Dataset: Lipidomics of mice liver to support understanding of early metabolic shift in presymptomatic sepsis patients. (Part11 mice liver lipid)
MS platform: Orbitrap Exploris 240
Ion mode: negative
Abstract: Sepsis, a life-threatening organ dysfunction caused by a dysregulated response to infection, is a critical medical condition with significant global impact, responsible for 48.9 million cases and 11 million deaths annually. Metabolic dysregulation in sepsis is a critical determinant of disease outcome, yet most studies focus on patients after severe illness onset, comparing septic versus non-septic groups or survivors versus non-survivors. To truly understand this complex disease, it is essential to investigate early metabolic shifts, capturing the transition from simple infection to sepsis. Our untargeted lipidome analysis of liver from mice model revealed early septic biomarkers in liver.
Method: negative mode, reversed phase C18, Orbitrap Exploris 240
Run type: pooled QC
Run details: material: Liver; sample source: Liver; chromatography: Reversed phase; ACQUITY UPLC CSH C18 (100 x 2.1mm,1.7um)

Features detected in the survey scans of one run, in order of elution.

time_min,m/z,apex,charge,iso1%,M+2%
14.81,1224.228,3.9e5,-,-,-
14.81,1223.228,3.2e5,-,-,-
14.81,1306.207,1.8e5,-,-,-
14.82,1301.245,3.7e5,-,-,-
14.83,1097.201,1.0e6,1,105,102
14.83,1405.326,7.9e5,1,120,-
14.83,875.145,3.1e5,1,79,72
14.83,803.105,3.1e5,1,67,62
14.83,1313.207,2.2e5,1,53,53
14.83,1288.193,1.9e5,-,-,-
14.83,1455.318,1.7e5,1,132,-
14.86,1440.193,5.4e5,1,117,105
14.86,1026.162,5.1e5,-,-,-
14.86,1025.162,4.5e5,-,-,-
14.86,1175.178,4.1e5,-,-,-
14.86,1116.211,1.7e5,-,-,-
14.87,1085.128,5.9e5,1,101,95
14.87,1367.147,3.9e5,-,-,-
14.87,1028.160,2.9e5,1,49,26
14.88,225.025,1.4e6,-,-,-
14.88,240.058,4.8e5,-,-,-
14.88,298.047,4.6e5,-,-,-
14.88,241.056,3.5e5,-,-,-
14.88,1247.306,2.9e5,1,110,-
14.88,951.233,2.6e5,1,72,85
14.88,299.043,2.3e5,-,-,-
14.88,1025.250,2.1e5,1,77,97
14.88,1487.288,1.9e5,1,135,-
14.88,1321.328,1.6e5,1,112,-
14.89,1338.269,1.5e6,1,111,82
14.89,1337.268,1.1e6,-,-,-
14.89,1445.183,1.5e5,1,45,-
14.90,684.606,7.6e5,1,52,45
14.90,1439.193,4.7e5,-,-,-
14.91,711.625,3.2e5,1,44,-
14.94,1375.245,2.0e5,-,-,-
14.94,210.950,1.7e5,-,-,-
14.94,1451.262,1.4e5,-,-,-
14.96,1225.227,2.5e5,1,80,55
14.96,461.116,2.3e5,1,46,25
14.96,493.242,1.8e5,1,29,-
14.96,1165.261,1.6e5,1,67,55
14.97,1223.228,1.6e5,1,106,-
15.00,256.955,1.5e5,-,-,-
15.01,299.002,1.6e5,-,-,-
15.06,743.139,8.0e5,1,68,53
15.06,1491.286,1.5e5,-,-,-
15.07,297.047,1.1e6,-,-,-
15.07,224.027,1.1e6,1,7,4
15.07,225.025,7.4e5,-,-,-
15.07,1278.302,3.3e5,1,91,68
15.07,240.058,3.2e5,-,-,-
15.07,1277.301,2.4e5,-,-,-
15.07,241.056,2.2e5,-,-,-
15.07,1323.328,2.1e5,1,73,47
15.07,298.046,2.1e5,-,-,-
15.07,299.043,1.7e5,-,-,-
15.07,1321.330,1.6e5,1,96,-
15.07,1025.252,1.4e5,1,103,98
15.17,1421.949,7.1e5,1,86,44
15.18,1443.932,2.2e5,1,94,49
15.18,341.049,1.4e5,-,-,-
15.20,493.242,2.5e5,1,27,-
15.20,299.002,2.3e5,-,-,-
15.20,210.950,2.1e5,-,-,-
15.20,256.955,1.7e5,-,-,-
15.21,1469.947,9.8e5,1,92,43
15.21,1428.320,1.4e5,1,111,92
15.22,723.478,1.8e5,2,98,-
15.24,239.060,1.5e6,-,-,-
15.24,313.078,1.0e6,1,25,13
15.24,224.027,7.3e5,1,7,-
15.24,297.047,6.5e5,-,-,-
15.24,225.025,5.3e5,-,-,-
15.24,240.059,2.2e5,-,-,-
15.24,241.056,1.6e5,-,-,-
15.25,1025.162,2.1e5,1,96,103
15.28,1473.980,3.0e5,1,99,46
15.40,1423.964,2.9e5,1,80,40
15.41,239.060,8.6e5,-,-,-
15.41,313.078,6.3e5,1,21,13
15.42,224.027,4.0e5,1,7,-
15.42,297.047,3.8e5,-,-,-
15.42,225.025,2.9e5,-,-,-
15.43,1449.980,1.3e6,1,99,43
15.43,1471.963,3.9e5,1,89,42
15.47,1475.996,1.5e5,1,86,43
15.57,239.060,5.6e5,-,-,-
15.57,313.078,3.7e5,1,21,17
15.57,224.027,2.4e5,-,-,-
15.57,297.047,2.4e5,-,-,-
15.58,225.025,1.7e5,-,-,-
15.66,1451.996,2.6e5,1,94,47
15.72,223.028,1.0e6,-,-,-
15.72,297.047,1.5e5,-,-,-
15.87,223.028,6.3e5,-,-,-
16.07,341.049,1.5e5,-,-,-
16.16,299.002,2.1e5,-,-,-
16.42,493.242,3.1e5,1,25,-
18.41,377.273,1.8e5,-,-,-
18.57,491.359,1.6e5,1,45,-
19.00,297.153,1.5e5,-,-,-
19.17,296.890,1.9e5,-,-,-
19.53,231.932,2.6e5,-,-,-
19.95,500.853,1.6e5,-,-,-
20.02,394.891,1.8e5,-,-,-
20.10,323.909,1.8e5,-,-,-
20.20,265.951,2.8e5,-,-,-
20.34,401.925,2.4e5,-,-,-
20.35,394.890,2.1e5,-,-,-
20.35,326.903,1.4e5,-,-,-
20.37,537.901,2.1e5,-,-,-
20.50,376.903,1.5e5,-,-,-
20.52,568.840,1.5e5,-,-,-
20.56,333.938,3.2e5,-,-,-
20.68,394.891,2.2e5,-,-,-
20.74,595.859,1.5e5,-,-,-
20.80,469.913,2.3e5,-,-,-
20.87,435.894,1.9e5,-,-,-
20.92,299.919,1.4e5,-,-,-
20.95,367.906,3.2e5,-,-,-
20.95,240.929,1.8e5,-,-,-
20.96,238.932,4.8e5,-,-,-
20.96,636.827,1.5e5,-,-,-
20.97,306.919,6.2e5,-,-,-
20.97,510.881,4.8e5,1,10,38
20.97,442.894,4.7e5,-,-,-
20.98,578.869,5.4e5,1,13,34
20.98,646.856,5.3e5,1,14,37
20.98,374.906,4.0e5,-,-,-
20.98,605.888,2.3e5,-,-,-
20.98,673.875,2.2e5,-,-,-
20.98,444.891,1.7e5,-,-,-
20.99,714.843,3.8e5,1,13,36
20.99,782.831,3.6e5,-,-,-
20.99,850.818,2.7e5,-,-,-
20.99,308.916,2.1e5,-,-,-
20.99,711.838,1.8e5,-,-,-
20.99,784.829,1.6e5,-,-,-
20.99,809.848,1.5e5,-,-,-
21.00,202.079,1.2e6,1,13,-
21.00,770.865,3.4e5,1,29,-
21.00,225.897,3.3e5,-,-,-
21.00,371.901,2.6e5,-,-,-
21.00,439.888,2.5e5,-,-,-
21.00,507.876,2.5e5,-,-,-
21.00,838.852,2.4e5,1,30,-
21.00,918.806,2.2e5,-,-,-
21.00,575.863,2.1e5,-,-,-
21.00,643.850,1.8e5,-,-,-
21.00,741.861,1.6e5,-,-,-
21.00,779.825,1.6e5,1,72,-
21.00,974.827,1.5e5,-,-,-
21.01,656.885,1.4e6,1,11,5
21.01,724.872,1.2e6,1,12,5
21.01,235.926,6.7e5,-,-,-
21.01,672.859,6.5e5,-,-,-
21.01,566.903,5.5e5,1,23,17
21.01,808.833,5.1e5,-,-,-
21.01,203.087,3.9e5,-,-,-
21.01,468.896,3.7e5,-,-,-
21.01,343.994,3.0e5,-,-,-
21.01,996.823,2.9e5,-,-,-
21.01,944.808,2.7e5,1,41,-
21.01,906.840,2.3e5,-,-,-
21.01,1012.797,2.2e5,1,41,-
21.01,503.881,2.1e5,-,-,-
21.01,1064.809,1.9e5,-,-,-
21.01,1028.771,1.4e5,-,-,-
21.03,362.941,1.4e6,1,16,15
21.03,792.859,9.0e5,1,17,-
21.03,604.871,6.8e5,-,-,-
21.03,536.884,6.0e5,-,-,-
21.03,740.846,5.6e5,-,-,-
21.03,860.847,5.2e5,1,16,-
21.03,634.890,4.5e5,1,23,15
21.03,876.821,4.4e5,1,31,-
21.03,430.928,4.4e5,1,20,15
21.03,702.877,3.9e5,1,32,-
21.03,928.835,3.7e5,1,22,-
21.03,854.829,3.5e5,1,31,-
21.03,666.841,2.3e5,-,-,-
21.03,990.803,2.2e5,-,-,-
21.03,776.816,1.7e5,-,-,-
21.03,938.790,1.7e5,1,53,-
21.03,1080.785,1.7e5,-,-,-
21.03,332.922,1.6e5,-,-,-
21.03,1002.774,1.6e5,-,-,-
21.03,828.823,1.6e5,-,-,-
21.03,756.821,1.6e5,1,55,-
21.03,688.833,1.4e5,-,-,-
21.04,294.953,8.3e5,1,17,14
21.04,650.867,6.9e5,1,16,-
21.04,582.880,6.2e5,1,19,-
21.04,718.854,4.9e5,1,24,13
21.04,786.842,4.6e5,1,35,-
21.04,498.915,4.6e5,1,20,12
21.04,446.905,4.1e5,-,-,-
21.04,922.816,2.9e5,1,39,-
21.04,734.829,2.3e5,1,28,28
